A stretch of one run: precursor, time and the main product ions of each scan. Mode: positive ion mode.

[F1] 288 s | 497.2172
Peak m/z     Relative
117.075      29
175.117      30
259.104      999
260.106      145
261.119      611
262.121      75
317.149      30
377.170      52
437.195      65
497.217      71

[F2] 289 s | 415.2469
Peak m/z     Relative
79.057       54
81.074       83
83.054       51
83.089       157
95.052       53
97.105       512
98.107       72
99.048       57
105.036      106
107.089      334
109.103      81
119.088      47
123.082      55
125.100      999
126.103      97
133.104      71
135.084      141
143.111      59
145.105      45
149.065      296
153.098      87
157.107      43
163.083      55
167.078      115
171.108      213
175.116      88
189.119      434
209.128      56
215.031      59
227.136      341
228.137      66
259.103      182
260.112      43
261.121      343
397.239      87
415.245      296

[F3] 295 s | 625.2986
Peak m/z     Relative
107.052      30
235.083      27
237.097      37
249.097      35
251.116      25
257.104      39
258.113      25
259.120      50
260.126      34
261.134      29
275.116      60
277.129      54
293.126      39
311.137      35
393.982      28
413.990      31
469.196      28
476.009      27
478.005      50
487.206      90
488.211      29
503.236      33
505.218      65
513.223      27
529.220      34
540.021      120
541.025      28
553.256      62
558.034      45
571.266      160
572.269      71
587.261      35
589.277      80
590.278      37
622.047      999
623.050      272

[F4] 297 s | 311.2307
Peak m/z     Relative
79.056       55
81.071       48
83.053       48
93.073       66
95.052       84
95.088       67
97.068       63
97.105       59
105.037      487
105.073      70
107.052      50
107.089      114
109.068      53
109.105      91
117.073      48
119.089      79
121.103      49
123.049      48
125.065      71
125.101      70
127.115      65
133.104      84
135.082      55
137.099      60
139.116      81
145.107      75
147.121      55
149.065      999
151.117      89
161.138      50
163.118      53
209.124      47
215.031      85
217.083      56
235.094      75
293.222      111

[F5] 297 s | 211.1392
Peak m/z     Relative
77.042       52
91.059       20
95.053       117
95.088       23
105.037      999
106.040      52
133.104      21
149.064      598
150.068      37

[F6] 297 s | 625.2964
Peak m/z     Relative
237.096      25
275.114      21
277.130      27
293.123      24
393.979      26
415.985      21
456.004      28
476.005      27
478.003      51
487.205      37
505.217      26
540.021      106
553.250      22
558.033      39
571.264      52
572.267      24
589.275      49
622.046      999
623.050      272

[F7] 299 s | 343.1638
Peak m/z     Relative
91.056       27
93.073       31
95.090       30
105.036      999
106.040      98
107.090      25
109.067      21
109.107      21
125.099      20
135.049      147
135.083      23
147.086      22
147.120      30
149.064      155
163.080      920
163.116      34
164.084      89
167.114      21
175.117      32
177.133      21
179.075      158
181.130      23
193.126      23
211.139      34
215.032      49
223.139      25
283.033      23
285.114      26

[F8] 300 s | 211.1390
Peak m/z     Relative
77.041       44
91.056       35
95.052       140
105.037      999
105.072      35
106.040      64
149.064      369
150.067      41

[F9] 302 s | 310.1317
Peak m/z     Relative
71.015       138
86.992       24
100.024      100
116.019      316
118.035      201
166.961      999
167.963      38
168.957      44
184.971      86

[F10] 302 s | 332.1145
Peak m/z     Relative
81.072       23
105.036      280
106.040      28
140.017      171
149.064      999
150.068      68
177.033      121
215.030      26
332.114      21

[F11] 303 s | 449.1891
Peak m/z     Relative
81.074       8
97.103       11
105.036      10
107.088      10
121.104      12
125.099      26
139.114      26
149.065      14
149.102      7
153.092      7
163.079      10
167.072      7
167.113      8
171.105      7
189.116      13
191.111      8
193.125      17
203.133      14
227.131      17
228.140      9
233.086      20
241.149      20
245.142      23
249.152      7
259.162      32
261.116      12
291.172      8
333.102      248
333.213      11
334.104      49
351.225      9
412.253      7
433.267      11
447.247      48
447.280      29
449.189      999

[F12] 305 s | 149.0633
Peak m/z     Relative
77.041       234
95.052       301
105.038      999
105.071      21
106.041      50
149.064      156

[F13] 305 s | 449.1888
Peak m/z     Relative
83.052       20
93.071       15
95.089       24
99.047       19
105.038      38
107.086      31
117.073      14
125.099      17
133.068      313
134.070      39
147.046      26
149.063      41
151.082      20
153.096      18
163.079      19
191.111      15
193.123      36
205.084      14
221.099      14
229.074      70
233.081      23
245.143      19
247.096      15
247.140      19
249.115      19
271.217      17
291.158      14
327.149      19
333.103      112
333.217      19
334.112      21
351.182      15
351.223      21
389.197      16
447.248      141
449.189      999

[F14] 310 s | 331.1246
Peak m/z     Relative
105.036      303
113.063      98
121.031      364
122.035      38
149.063      999
150.067      94
165.058      369
166.061      31

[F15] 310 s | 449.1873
Peak m/z     Relative
105.036      83
111.081      27
121.031      18
123.086      18
133.066      38
149.028      62
149.063      381
150.063      33
151.080      20
163.078      30
193.125      20
197.017      22
227.128      30
229.074      301
233.080      23
245.143      18
247.090      21
249.148      18
255.169      26
259.082      18
261.115      33
261.155      37
285.069      28
291.165      26
295.091      20
327.147      211
328.156      27
333.101      21
335.184      31
393.233      18
433.273      19
446.232      19
446.276      24
447.179      50
447.280      274
449.188      999

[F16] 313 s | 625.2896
Peak m/z     Relative
275.111      21
293.121      30
393.977      34
413.981      20
455.994      29
476.001      23
477.996      52
503.195      34
521.206      23
529.204      27
540.015      127
551.230      22
558.025      36
569.245      40
570.242      28
571.259      36
572.256      27
586.242      21
587.253      104
588.261      37
589.266      90
590.271      40
604.253      36
605.256      32
607.279      38
622.039      999
623.042      214

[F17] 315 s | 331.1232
Peak m/z     Relative
105.035      330
106.039      23
121.031      366
149.062      999
150.066      92
165.058      718
166.060      73

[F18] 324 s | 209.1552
Peak m/z     Relative
77.040       37
91.054       29
95.050       113
105.036      999
105.070      25
106.039      24
149.062      517
150.065      41
152.034      27
161.039      24

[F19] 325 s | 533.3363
Peak m/z     Relative
97.102       155
125.097      476
147.047      170
171.102      235
179.071      232
184.075      269
189.115      215
201.046      352
207.056      148
217.148      178
219.055      929
223.076      225
225.065      186
227.130      224
237.068      898
245.137      179
269.138      308
279.143      212
285.064      270
289.111      247
289.162      181
293.132      135
303.113      382
321.126      999
345.231      205
355.217      173
373.224      162
387.245      195
411.178      357
411.680      138
412.180      153
427.193      180
429.187      142
531.252      189
531.295      373
531.358      184

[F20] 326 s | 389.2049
Peak m/z     Relative
107.088      82
114.009      239
126.009      279
128.988      75
140.007      999
146.999      103
149.011      390
149.059      135
154.004      450
163.009      551
182.035      323
183.033      92
190.986      169
191.043      235
201.044      196
205.040      86
207.056      132
208.998      226
210.067      311
219.056      753
225.065      96
235.018      111
237.067      532
238.102      121
247.050      198
261.104      106
265.061      416
266.127      115
283.074      167
288.987      169
303.114      247
306.997      363
321.124      393
322.128      134
345.056      96
363.065      228

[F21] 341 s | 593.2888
Peak m/z     Relative
107.050      61
125.098      59
133.065      100
189.112      79
211.074      82
213.111      55
223.075      228
224.082      127
225.089      86
227.128      139
228.129      48
237.091      114
249.091      56
261.117      74
262.137      56
263.108      51
265.087      59
277.181      53
279.139      95
279.196      100
293.121      63
311.125      49
337.102      74
385.186      49
398.188      80
399.160      85
399.198      55
400.169      54
401.175      62
414.178      60
557.274      100
573.268      87
575.279      425
576.283      112
591.280      97
591.406      999

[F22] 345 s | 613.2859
Peak m/z     Relative
107.049      146
123.046      84
125.097      185
143.107      110
149.061      105
189.112      130
227.126      464
245.072      124
263.079      156
277.119      103
279.139      130
285.103      112
293.120      131
295.131      149
301.096      121
337.104      136
365.134      298
385.184      87
386.184      88
425.185      999
426.191      187
429.246      124
443.194      117
453.179      261
471.188      131
472.198      99
491.220      89
556.247      115
557.264      273
574.260      131
575.274      231
576.276      88
592.277      85
593.298      85
611.309      280
613.287      968

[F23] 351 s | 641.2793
Peak m/z     Relative
125.095      101
147.077      66
149.060      197
183.105      44
189.109      87
209.115      69
213.109      49
227.125      668
228.128      70
245.072      105
245.134      67
263.078      249
281.087      42
295.224      56
301.093      174
303.097      43
319.108      42
324.137      82
331.179      64
335.215      70
337.102      172
397.156      50
415.161      71
453.175      689
454.179      238
469.238      43
471.186      304
472.190      96
481.188      42
481.693      80
482.199      67
623.266      45
638.340      117
639.276      52
639.335      167
641.280      999

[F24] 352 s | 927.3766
Peak m/z     Relative
133.063      11
149.060      23
247.147      10
305.189      28
306.190      13
365.208      39
366.211      22
425.229      32
426.233      15
485.249      10
627.273      15
687.291      16
688.305      10
689.320      13
690.324      12
726.345      14
729.355      18
730.354      17
747.323      31
747.359      33
748.361      31
765.370      15
766.378      11
807.337      79
808.333      32
851.380      12
852.392      29
853.393      13
867.354      211
868.360      91
869.377      38
870.394      16
871.401      14
887.407      17
888.404      18
927.377      999

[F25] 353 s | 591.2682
Peak m/z     Relative
107.047      141
125.095      151
149.061      150
189.108      142
209.153      137
211.074      132
213.109      145
221.095      147
223.073      312
227.127      345
235.075      144
237.111      156
239.067      175
241.089      220
249.092      241
265.084      144
269.104      174
269.144      142
275.106      132
277.121      142
287.115      191
293.115      133
295.129      250
335.214      164
337.106      306
351.182      155
353.197      299
369.191      694
371.208      258
381.128      999
382.132      239
503.222      211
573.254      164
589.264      188
589.312      287
589.385      551

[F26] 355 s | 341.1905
Peak m/z     Relative
81.069       43
95.087       29
105.033      999
105.067      26
106.035      29
109.099      20
123.043      42
149.057      26
163.075      855
164.077      37
197.012      22
229.072      22
247.090      23
269.132      25
285.131      72
339.109      23
341.190      430

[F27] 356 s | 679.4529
Peak m/z     Relative
163.073      16
184.071      37
227.129      11
245.044      16
271.060      14
301.072      17
335.217      38
336.218      16
337.101      196
338.107      42
341.190      22
349.143      28
363.119      67
364.121      11
365.132      539
366.136      107
367.149      38
367.206      14
368.155      12
369.171      11
677.386      27
677.429      29
679.455      999

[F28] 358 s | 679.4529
Peak m/z     Relative
149.060      14
184.070      30
227.124      22
335.215      26
337.102      273
338.101      34
363.114      39
365.132      595
365.227      32
366.136      159
367.141      22
381.124      15
677.311      30
677.370      15
677.425      33
679.453      999

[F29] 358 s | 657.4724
Peak m/z     Relative
117.089      471
118.092      101
125.095      259
133.101      100
153.092      94
171.101      193
175.131      87
189.111      510
190.952      83
195.959      96
207.098      92
213.964      103
225.108      169
227.125      999
228.129      98
233.170      95
273.095      89
299.144      90
338.104      85
341.186      92
359.136      101
369.192      368
371.198      96
397.219      328
398.222      146
415.229      285
451.230      185
452.235      101
469.040      96
469.236      544
470.240      144
471.253      93
619.221      185
621.315      102
639.330      188
640.334      120

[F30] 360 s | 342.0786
Peak m/z     Relative
77.039       41
95.049       52
105.032      999
106.035      92
149.058      627
150.061      70
150.983      205
163.074      81
168.993      69
176.998      44
194.972      45
195.008      122
212.982      191
220.987      39
230.993      57
238.997      218
240.003      20
257.007      31
265.010      60
283.023      247
284.026      32

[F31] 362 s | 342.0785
Peak m/z     Relative
77.038       34
95.048       59
105.032      999
106.036      73
149.058      659
150.062      67
150.982      216
163.074      75
168.992      99
176.996      35
194.971      49
195.007      114
200.983      21
212.981      182
220.987      39
230.993      60
238.997      223
239.998      24
257.008      29
265.012      61
283.023      243
284.025      28

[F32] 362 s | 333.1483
Peak m/z     Relative
105.032      298
106.036      23
149.058      999
150.061      107
197.010      28
215.020      39

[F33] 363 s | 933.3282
Peak m/z     Relative
469.042      89
619.217      999
620.221      350
621.219      109
622.219      20
637.227      109
638.230      38

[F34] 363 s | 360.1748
Peak m/z     Relative
105.032      340
106.036      26
149.058      999
150.061      115

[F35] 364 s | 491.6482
Peak m/z     Relative
105.032      432
106.035      36
149.058      658
150.061      63
179.000      38
197.010      72
215.020      115
267.051      65
273.074      23
285.061      97
334.092      999
335.095      127
336.087      23
345.059      33
371.075      119
372.080      27
389.086      97
390.088      24
475.100      283
476.104      82
477.105      21

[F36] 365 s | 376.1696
Peak m/z     Relative
105.032      217
149.057      999
150.061      101

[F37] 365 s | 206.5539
Peak m/z     Relative
56.967       46
77.038       152
95.048       263
105.032      999
106.037      81
117.000      52
147.978      43
150.983      257
160.990      197
168.991      108
179.000      356
180.002      32
197.010      694

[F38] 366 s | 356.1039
Peak m/z     Relative
81.069       24
95.083       23
105.032      503
123.076      21
149.057      999
150.058      26
163.072      75
178.998      66
197.011      57
215.020      118
267.051      29
285.060      60
311.078      29

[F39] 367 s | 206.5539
Peak m/z     Relative
77.038       104
95.047       176
105.034      999
116.999      37
132.972      56
150.982      214
160.988      209
168.993      99
178.999      426
197.009      559
198.013      46

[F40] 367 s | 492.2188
Peak m/z     Relative
105.032      417
106.035      36
149.057      650
150.061      70
160.989      23
178.999      32
197.008      84
215.019      119
267.049      59
273.071      24
285.060      107
334.091      999
335.094      106
336.090      21
345.058      32
371.073      133
372.078      23
389.085      89
390.087      22
475.098      293
476.101      80

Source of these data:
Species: Homo sapiens
Acquired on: maXis
Preparation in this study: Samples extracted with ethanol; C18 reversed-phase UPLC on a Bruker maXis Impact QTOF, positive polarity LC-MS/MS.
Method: C18 RP-UPLC maXis Impact positive mode
Material: oral cavity swab
Clinical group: healthy late preterm infant
